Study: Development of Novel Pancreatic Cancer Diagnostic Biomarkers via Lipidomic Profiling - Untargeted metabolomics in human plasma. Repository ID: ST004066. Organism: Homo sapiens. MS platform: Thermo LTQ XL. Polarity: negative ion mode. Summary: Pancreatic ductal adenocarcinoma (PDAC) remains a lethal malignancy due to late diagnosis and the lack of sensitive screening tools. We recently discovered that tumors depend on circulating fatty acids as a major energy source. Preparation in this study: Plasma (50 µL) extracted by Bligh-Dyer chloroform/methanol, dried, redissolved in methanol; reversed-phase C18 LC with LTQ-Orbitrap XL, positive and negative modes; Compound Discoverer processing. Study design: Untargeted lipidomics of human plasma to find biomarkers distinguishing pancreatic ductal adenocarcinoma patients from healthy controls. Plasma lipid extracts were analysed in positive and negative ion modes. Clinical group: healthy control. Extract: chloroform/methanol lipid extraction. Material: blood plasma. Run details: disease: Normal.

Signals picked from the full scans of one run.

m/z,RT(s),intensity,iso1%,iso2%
205.0,9,5.6e4,-,-
91.0,21,1.2e6,-,-
205.0,23,6.1e4,-,-
91.0,29,1.5e6,-,-
232.9,35,6.9e4,-,-
205.0,35,6.4e4,-,-
232.9,42,8.1e4,-,-
157.0,42,7.4e4,-,-
197.8,62,5.4e5,-,-
195.8,62,4.2e5,-,-
154.9,62,3.6e5,-,-
199.8,62,2.6e5,-,-
160.9,62,6.5e5,-,-
162.8,62,6.3e5,-,-
138.9,62,2.5e5,-,-
81.0,63,5.7e5,-,-
94.9,64,2.1e6,-,-
150.9,64,1.7e6,-,-
152.9,64,1.7e6,-,-
268.8,64,1.2e6,-,-
210.8,64,9.7e5,-,-
270.8,64,7.8e5,-,-
208.8,64,7.8e5,-,-
266.8,64,7.5e5,-,-
154.9,64,5.4e5,-,-
215.0,64,4.0e6,-,-
92.9,64,1.8e6,-,-
217.0,64,1.2e6,-,-
218.9,65,3.7e5,-,-
278.8,65,3.0e5,-,-
225.1,66,1.6e6,-,-
220.9,66,3.6e5,-,-
91.0,68,1.9e6,-,-
209.1,68,6.7e5,-,-
103.0,68,2.8e6,-,-
105.0,68,9.9e5,-,-
228.9,68,4.9e5,-,-
230.9,68,3.3e5,-,-
199.0,70,2.9e5,-,-
113.0,70,4.4e6,-,-
179.1,70,1.8e6,-,-
238.9,70,6.3e5,-,-
170.9,70,6.1e5,-,-
306.9,70,3.1e5,-,-
181.0,72,6.5e5,-,-
249.0,72,4.9e5,-,-
157.0,72,4.5e5,-,-
89.0,73,5.6e5,-,-
147.0,76,3.3e5,-,-
103.0,76,3.2e5,-,-
167.0,77,2.5e5,-,-
150.9,79,6.7e5,-,-
152.9,79,6.5e5,-,-
268.9,79,3.7e5,-,-
210.8,79,3.3e5,-,-
167.0,79,2.3e5,-,-
91.0,80,1.7e6,-,-
160.8,80,9.5e5,-,-
94.9,80,8.9e5,-,-
162.8,80,8.9e5,-,-
367.2,80,6.0e5,-,-
129.1,80,5.5e5,-,-
164.8,80,2.9e5,-,-
108.9,80,2.6e5,-,-
197.8,83,6.6e5,-,-
195.8,83,5.1e5,-,-
199.8,83,3.3e5,-,-
369.2,84,1.7e5,-,-
410.2,98,3.9e6,23,-
91.0,98,1.3e6,-,-
412.2,98,1.2e6,21,-
213.0,98,1.4e5,-,-
420.2,104,4.1e6,22,-
374.2,104,4.7e5,-,-
239.1,105,2.7e5,-,-
154.9,111,1.5e5,-,-
269.8,111,1.3e5,-,-
271.8,112,1.4e5,-,-
164.9,116,1.8e5,-,-
91.0,117,1.4e6,-,-
329.2,121,2.3e5,-,-
293.2,122,6.4e5,-,-
191.1,122,4.6e5,-,-
91.0,125,1.1e6,-,-
219.8,125,1.6e5,-,-
221.8,125,1.1e5,-,-
255.8,128,2.4e5,-,-
257.8,128,2.4e5,-,-
164.9,134,2.0e5,-,-
344.0,135,9.9e4,-,-
91.0,136,1.3e6,-,-
131.0,136,8.6e4,-,-
267.1,146,1.6e5,-,-
160.9,146,1.0e5,-,-
113.0,150,1.6e6,-,-
91.0,150,1.5e6,-,-
103.0,150,8.2e5,-,-
175.0,150,3.6e5,-,-
105.0,150,2.6e5,-,-
181.0,150,2.3e5,-,-
170.9,150,2.2e5,-,-
213.0,150,2.1e5,-,-
238.9,150,1.5e5,-,-
242.9,150,1.3e5,-,-
97.0,150,1.2e5,-,-
141.0,150,1.1e5,-,-
89.0,150,1.1e5,-,-
232.9,150,1.1e5,-,-
119.9,150,9.5e4,-,-
228.9,150,9.5e4,-,-
159.0,150,9.1e4,-,-
169.0,150,8.7e4,-,-
265.1,156,2.5e5,-,-
91.0,159,6.8e5,-,-
233.2,160,2.8e5,-,-
277.1,165,6.8e4,-,-
215.2,167,8.8e4,-,-
91.0,167,7.1e5,-,-
309.2,171,6.0e4,-,-
321.2,174,9.4e4,-,-
91.0,175,7.6e5,-,-
311.2,175,1.8e5,-,-
391.3,185,5.0e6,25,3
427.3,185,1.1e6,24,-
454.3,185,1.1e5,-,-
429.3,186,3.4e5,22,-
459.3,186,2.6e5,-,-
449.3,186,2.0e5,-,-
169.0,191,5.5e4,-,-
325.2,191,2.3e5,-,-
293.2,191,1.5e5,-,-
241.2,191,1.2e5,-,-
242.9,191,8.9e4,-,-
170.9,191,8.1e4,-,-
159.0,191,5.8e4,-,-
238.9,192,9.1e4,-,-
250.1,192,5.3e5,14,-
105.0,193,1.0e5,-,-
249.0,197,1.7e5,-,-
229.2,197,7.3e4,-,-
323.2,199,5.1e5,-,-
313.1,199,3.2e5,-,-
315.1,199,1.2e5,-,-
277.2,200,1.4e5,-,-
297.2,204,1.2e5,-,-
164.9,204,4.0e4,-,-
339.2,204,2.0e5,-,-
316.9,205,4.5e4,-,-
243.2,209,1.2e5,-,-
257.2,210,1.0e5,-,-
145.1,210,5.6e4,-,-
201.1,210,4.8e4,-,-
512.3,211,2.9e5,22,-
91.0,212,3.6e5,-,-
586.3,212,1.8e5,-,-
271.2,212,1.1e5,-,-
378.2,218,9.5e4,-,-
473.3,220,1.9e6,30,4
538.3,220,5.7e5,27,-
528.3,220,7.7e4,-,-
269.2,220,7.4e4,-,-
297.2,222,7.8e4,-,-
249.1,223,1.4e5,-,-
612.3,227,2.0e5,32,-
524.3,227,3.8e5,30,20
91.0,227,3.2e5,-,-
201.1,227,5.7e4,-,-
588.3,228,3.5e5,31,-
173.1,228,1.3e5,-,-
187.1,228,6.8e4,-,-
500.3,229,2.8e5,-,-
285.2,229,1.3e5,-,-
295.2,229,7.3e4,-,-
564.3,230,1.1e6,30,5
554.3,230,9.2e4,-,-
145.1,230,6.2e4,-,-
159.1,230,5.6e4,-,-
476.3,231,2.9e5,25,-
175.0,232,4.8e4,-,-
608.3,235,8.2e4,-,-
542.3,235,5.9e4,-,-
379.2,235,2.9e5,-,-
333.2,235,7.6e4,-,-
369.2,235,6.9e4,-,-
452.3,235,6.8e4,-,-
229.2,237,4.5e4,-,-
181.0,238,7.7e4,-,-
249.0,238,6.6e4,-,-
590.3,239,9.5e4,-,-
566.3,239,6.8e4,-,-
155.0,241,3.4e4,-,-
540.3,242,3.1e6,28,5
480.3,242,4.6e4,-,-
452.3,244,2.5e5,21,-
532.3,244,3.8e4,-,-
530.3,245,1.4e5,-,-
339.2,246,5.0e5,24,-
297.2,248,1.6e5,-,-
566.3,248,1.0e6,29,-
478.3,248,1.2e5,-,-
